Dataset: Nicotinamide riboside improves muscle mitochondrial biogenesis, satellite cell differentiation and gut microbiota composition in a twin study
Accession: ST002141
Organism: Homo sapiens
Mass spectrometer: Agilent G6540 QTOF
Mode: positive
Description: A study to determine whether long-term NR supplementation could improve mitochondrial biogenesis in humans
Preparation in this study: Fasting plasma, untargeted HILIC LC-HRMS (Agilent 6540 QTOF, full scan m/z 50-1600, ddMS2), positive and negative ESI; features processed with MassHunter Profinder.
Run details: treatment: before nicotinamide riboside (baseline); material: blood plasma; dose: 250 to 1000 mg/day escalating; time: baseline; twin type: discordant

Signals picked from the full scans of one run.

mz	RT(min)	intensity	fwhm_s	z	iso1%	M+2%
369.384	10.66	4.7e2	6	-	-	-
273.254	10.66	4.3e2	12	-	-	-
237.170	10.67	1.4e3	25	-	-	-
251.186	10.67	1.0e3	7	-	-	-
358.093	10.67	5.4e2	8	-	-	-
90.935	10.67	4.8e2	8	-	-	-
209.099	10.67	4.4e2	5	-	-	-
223.154	10.68	1.4e3	12	-	-	-
165.112	10.68	7.7e2	14	-	-	-
425.366	10.68	4.8e2	11	-	-	-
124.039	10.68	4.6e2	14	-	-	-
240.180	10.68	4.5e2	3	-	-	-
707.491	10.69	7.0e2	4	-	-	-
582.590	10.69	5.5e2	5	-	-	-
139.049	10.69	4.6e2	7	-	-	-
117.092	10.69	4.3e2	3	-	-	-
728.604	10.70	4.7e2	5	-	-	-
226.179	10.70	4.2e2	4	-	-	-
594.597	10.70	3.8e2	4	-	-	-
566.570	10.71	1.4e3	4	1	26	-
179.128	10.72	8.8e2	10	-	-	-
227.172	10.72	5.2e2	8	-	-	-
714.589	10.72	4.0e2	5	-	-	-
610.622	10.72	3.8e2	5	-	-	-
223.117	10.72	3.7e2	6	-	-	-
757.646	10.72	3.7e2	4	-	-	-
244.189	10.74	7.9e2	7	-	-	-
209.137	10.74	6.5e2	9	-	-	-
593.599	10.74	5.3e2	6	-	-	-
147.055	10.74	5.1e2	7	-	-	-
152.100	10.75	7.4e2	3	-	-	-
428.337	10.75	6.1e2	12	-	-	-
235.000	10.75	5.5e2	4	-	-	-
145.985	10.76	7.6e2	9	-	-	-
756.636	10.76	3.7e2	7	-	-	-
209.103	10.77	4.8e2	4	-	-	-
522.596	10.77	4.6e2	6	-	-	-
550.628	10.77	4.2e2	5	-	-	-
208.132	10.77	4.2e2	7	-	-	-
226.161	10.78	7.3e2	9	-	-	-
172.956	10.78	6.2e2	10	-	-	-
211.088	10.79	6.1e2	6	-	-	-
142.948	10.79	3.9e2	4	-	-	-
409.371	10.81	5.4e2	12	-	-	-
378.322	10.81	4.7e2	8	-	-	-
700.625	10.84	8.2e2	8	-	-	-
239.082	10.84	7.1e2	3	-	-	-
683.600	10.84	5.4e2	9	-	-	-
235.093	10.84	5.3e2	10	-	-	-
684.611	10.84	5.0e2	7	-	-	-
279.160	10.84	4.5e2	5	-	-	-
251.152	10.84	3.9e2	7	-	-	-
820.739	10.84	3.8e2	7	-	-	-
213.150	10.87	4.5e2	4	-	-	-
325.204	10.88	5.2e2	11	-	-	-
585.476	10.88	4.6e2	7	-	-	-
334.305	10.88	3.8e2	6	-	-	-
848.767	10.89	5.3e2	11	1	52	-
796.737	10.89	5.0e2	9	-	-	-
295.218	10.89	4.0e2	11	-	-	-
150.128	10.89	3.9e2	6	-	-	-
354.340	10.90	5.2e2	6	-	-	-
862.785	10.90	4.8e2	6	-	-	-
810.755	10.90	4.0e2	7	-	-	-
836.767	10.90	3.9e2	8	-	-	-
239.080	10.91	9.0e2	6	-	-	-
822.751	10.91	4.2e2	7	-	-	-
454.374	10.91	4.1e2	4	-	-	-
211.088	10.91	3.8e2	6	-	-	-
337.327	10.92	5.5e2	6	-	-	-
902.812	10.92	4.9e2	9	1	72	-
123.091	10.93	5.3e2	5	-	-	-
824.767	10.94	5.0e2	8	1	48	-
876.800	10.94	5.0e2	9	-	-	-
381.338	10.94	5.0e2	10	-	-	-
112.039	10.95	5.4e2	11	-	-	-
216.197	10.95	4.9e2	8	-	-	-
139.122	10.95	4.2e2	6	-	-	-
213.146	10.95	4.0e2	12	-	-	-
675.676	10.97	1.0e3	21	-	-	-
396.355	10.97	4.4e2	7	-	-	-
209.132	10.97	4.1e2	4	-	-	-
237.171	10.97	3.8e2	6	-	-	-
297.241	10.97	3.7e2	10	-	-	-
226.178	10.98	1.3e3	4	-	-	-
257.221	10.98	6.5e2	5	-	-	-
272.258	10.98	5.6e2	40	-	-	-
206.190	10.98	4.0e2	7	-	-	-
123.056	10.99	6.0e2	6	-	-	-
193.143	11.00	3.9e2	9	-	-	-
172.170	11.00	3.8e2	3	-	-	-
604.384	11.01	1.8e3	23	-	-	-
290.287	11.01	5.8e2	4	-	-	-
688.520	11.02	4.5e2	14	-	-	-
760.577	11.02	4.1e2	7	-	-	-
528.435	11.03	5.7e2	5	-	-	-
199.128	11.03	4.5e2	4	-	-	-
616.491	11.03	3.8e2	6	-	-	-
378.324	11.04	7.0e2	16	-	-	-
381.343	11.04	6.0e2	8	-	-	-
